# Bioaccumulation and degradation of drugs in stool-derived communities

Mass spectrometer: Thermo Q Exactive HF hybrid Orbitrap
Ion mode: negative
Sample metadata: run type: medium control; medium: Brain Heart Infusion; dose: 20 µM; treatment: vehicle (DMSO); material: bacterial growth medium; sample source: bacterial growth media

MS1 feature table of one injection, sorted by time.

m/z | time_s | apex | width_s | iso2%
298.055 | 111 | 1.8e5 | 3 | -
323.098 | 112 | 1.9e5 | 3 | -
197.056 | 112 | 1.7e5 | 4 | -
745.358 | 112 | 7.5e5 | 5 | 13
99.044 | 112 | 4.7e5 | 5 | -
215.049 | 112 | 3.3e5 | 3 | -
245.114 | 112 | 2.4e5 | 5 | -
216.087 | 112 | 1.8e5 | 6 | -
485.262 | 112 | 1.8e5 | 4 | -
154.062 | 112 | 1.6e5 | 3 | -
187.042 | 112 | 1.4e5 | 4 | -
508.278 | 112 | 1.2e5 | 4 | -
101.024 | 112 | 8.7e5 | 11 | -
275.039 | 112 | 5.0e5 | 4 | -
255.072 | 112 | 4.0e5 | 4 | -
313.114 | 112 | 3.2e5 | 4 | -
261.088 | 112 | 2.7e5 | 4 | -
209.104 | 112 | 2.1e5 | 3 | -
174.933 | 112 | 1.6e5 | 4 | -
191.997 | 112 | 1.5e5 | 4 | -
341.108 | 112 | 1.5e5 | 8 | -
200.056 | 113 | 2.9e5 | 4 | -
249.055 | 113 | 1.3e5 | 3 | -
149.045 | 113 | 1.3e5 | 3 | -
375.152 | 113 | 3.1e5 | 4 | -
191.001 | 114 | 1.1e6 | 3 | -
164.057 | 114 | 7.1e5 | 3 | -
229.119 | 114 | 4.5e5 | 9 | -
437.157 | 114 | 2.3e5 | 4 | -
338.100 | 114 | 2.1e5 | 3 | -
455.167 | 114 | 1.7e5 | 5 | -
376.224 | 114 | 1.7e5 | 4 | -
366.131 | 114 | 1.6e5 | 2 | -
353.110 | 114 | 1.5e5 | 2 | -
567.210 | 114 | 1.4e5 | 2 | -
101.004 | 114 | 1.3e5 | 6 | -
391.024 | 114 | 1.2e5 | 4 | -
600.250 | 114 | 1.4e6 | 8 | -
356.256 | 114 | 1.2e6 | 3 | -
124.062 | 114 | 8.9e5 | 3 | -
426.150 | 114 | 5.9e5 | 3 | -
389.097 | 114 | 5.8e5 | 3 | -
348.133 | 114 | 3.8e5 | 4 | 35
519.210 | 114 | 3.2e5 | 3 | -
124.040 | 114 | 2.6e5 | 27 | -
112.964 | 114 | 2.2e5 | 3 | -
584.367 | 114 | 1.9e5 | 3 | -
419.113 | 114 | 1.5e5 | 3 | -
98.024 | 114 | 1.3e5 | 15 | -
336.120 | 115 | 1.2e6 | 3 | -
389.157 | 115 | 8.5e5 | 4 | -
231.044 | 115 | 8.3e5 | 5 | -
588.269 | 115 | 5.3e5 | 3 | -
518.226 | 115 | 4.6e5 | 3 | -
551.215 | 115 | 4.5e5 | 3 | -
209.049 | 115 | 4.1e5 | 3 | -
82.953 | 115 | 2.6e5 | 10 | -
514.198 | 115 | 1.8e5 | 3 | -
167.001 | 115 | 1.8e5 | 15 | -
68.776 | 115 | 1.3e5 | 3 | -
427.137 | 115 | 8.2e5 | 2 | -
271.145 | 115 | 5.2e5 | 3 | -
397.209 | 115 | 3.1e5 | 7 | -
566.283 | 115 | 2.5e5 | 4 | -
265.066 | 115 | 2.0e5 | 4 | -
214.022 | 115 | 2.0e5 | 3 | -
313.079 | 115 | 1.9e5 | 3 | -
464.190 | 115 | 1.4e5 | 2 | -
625.321 | 115 | 1.3e5 | 3 | -
84.950 | 115 | 1.3e5 | 9 | -
248.080 | 115 | 1.2e5 | 4 | -
381.019 | 115 | 1.2e5 | 6 | -
590.226 | 115 | 1.2e5 | 3 | -
265.019 | 115 | 1.2e6 | 3 | -
152.023 | 115 | 6.6e5 | 2 | -
441.199 | 115 | 4.9e5 | 3 | -
132.056 | 115 | 4.2e5 | 3 | -
353.068 | 115 | 3.9e5 | 3 | -
303.060 | 115 | 3.6e5 | 2 | -
285.084 | 115 | 3.1e5 | 3 | -
296.957 | 115 | 3.1e5 | 3 | -
108.019 | 115 | 2.6e5 | 3 | -
370.199 | 115 | 1.9e5 | 3 | -
416.204 | 115 | 1.6e5 | 4 | -
351.093 | 115 | 1.5e5 | 5 | -
453.309 | 115 | 1.5e5 | 2 | -
317.007 | 115 | 1.4e5 | 4 | -
271.111 | 115 | 1.4e5 | 4 | -
331.022 | 115 | 1.3e5 | 22 | -
323.106 | 115 | 1.3e5 | 4 | -
216.051 | 115 | 1.3e5 | 8 | -
479.061 | 115 | 1.2e5 | 3 | -
313.032 | 115 | 1.2e5 | 5 | -
232.119 | 115 | 1.2e5 | 5 | -
191.019 | 116 | 1.2e6 | 17 | -
263.081 | 116 | 1.1e6 | 5 | -
361.162 | 116 | 7.8e5 | 5 | 26
228.101 | 116 | 6.8e5 | 4 | -
429.145 | 116 | 5.9e5 | 3 | -
172.097 | 116 | 5.6e5 | 4 | -
